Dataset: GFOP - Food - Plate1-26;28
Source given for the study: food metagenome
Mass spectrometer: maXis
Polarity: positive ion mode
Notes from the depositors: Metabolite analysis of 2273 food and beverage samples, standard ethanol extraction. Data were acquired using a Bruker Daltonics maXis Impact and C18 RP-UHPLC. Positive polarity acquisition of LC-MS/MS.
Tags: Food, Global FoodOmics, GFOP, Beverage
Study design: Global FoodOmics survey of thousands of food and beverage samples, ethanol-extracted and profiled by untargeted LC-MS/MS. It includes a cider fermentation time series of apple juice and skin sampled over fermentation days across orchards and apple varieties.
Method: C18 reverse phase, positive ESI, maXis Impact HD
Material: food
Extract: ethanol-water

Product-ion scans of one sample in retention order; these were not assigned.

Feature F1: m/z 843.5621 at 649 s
|mz|int|
|:---|:---|
|184.075|281|
|200.123|40|
|417.246|38|
|475.290|37|
|591.366|46|
|707.459|37|
|820.544|35|
|841.667|38|
|843.557|1000|

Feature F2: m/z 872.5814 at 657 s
|mz|int|
|:---|:---|
|87.046|49|
|184.071|80|
|475.291|51|
|533.330|37|
|591.370|41|
|649.415|40|
|707.458|41|
|765.497|36|
|870.611|38|
|872.578|1000|

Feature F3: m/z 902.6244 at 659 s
|mz|int|
|:---|:---|
|175.133|30|
|337.171|32|
|563.389|31|
|577.526|28|
|601.507|31|
|603.529|28|
|621.417|44|
|679.454|45|
|737.497|28|
|902.625|1000|

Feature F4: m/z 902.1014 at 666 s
|mz|int|
|:---|:---|
|87.045|72|
|200.124|39|
|475.281|29|
|577.514|43|
|591.378|27|
|601.520|50|
|649.416|29|
|707.450|33|
|823.530|28|
|902.099|1000|

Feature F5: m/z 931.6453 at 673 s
|mz|int|
|:---|:---|
|339.159|61|
|447.297|35|
|576.508|45|
|577.525|50|
|578.521|41|
|601.512|94|
|602.529|58|
|603.531|37|
|604.531|32|
|931.646|1000|

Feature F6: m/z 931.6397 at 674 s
|mz|int|
|:---|:---|
|338.173|28|
|563.380|32|
|575.511|49|
|576.515|43|
|577.512|60|
|578.527|39|
|601.522|50|
|602.522|53|
|603.529|33|
|931.638|1000|

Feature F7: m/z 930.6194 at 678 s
|mz|int|
|:---|:---|
|115.075|55|
|339.162|52|
|575.504|56|
|577.522|86|
|578.524|55|
|601.516|115|
|602.525|60|
|603.535|68|
|707.462|53|
|930.618|1000|

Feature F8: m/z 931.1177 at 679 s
|mz|int|
|:---|:---|
|337.167|49|
|533.325|33|
|577.517|77|
|591.373|40|
|601.507|59|
|602.527|45|
|603.526|50|
|707.464|34|
|928.657|30|
|931.122|1000|

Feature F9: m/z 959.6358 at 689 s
|mz|int|
|:---|:---|
|117.090|36|
|200.122|33|
|215.143|29|
|533.327|36|
|591.373|26|
|649.419|49|
|679.461|34|
|707.470|28|
|957.176|33|
|959.641|1000|

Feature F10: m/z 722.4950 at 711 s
|mz|int|
|:---|:---|
|439.209|137|
|495.268|926|
|496.273|314|
|551.330|987|
|552.331|489|
|607.392|1000|
|608.393|473|
|663.455|842|
|664.457|364|
|685.436|467|

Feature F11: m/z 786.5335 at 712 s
|mz|int|
|:---|:---|
|123.087|67|
|124.087|413|
|125.081|163|
|184.073|1000|
|185.077|93|
|551.329|126|
|607.390|188|
|608.392|64|
|663.456|119|
|664.459|104|

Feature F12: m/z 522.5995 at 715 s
|mz|int|
|:---|:---|
|520.582|27|
|522.598|1000|

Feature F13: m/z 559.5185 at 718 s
|mz|int|
|:---|:---|
|422.873|34|
|559.519|1000|

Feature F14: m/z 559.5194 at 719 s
|mz|int|
|:---|:---|
|559.379|74|
|559.423|56|
|559.519|1000|
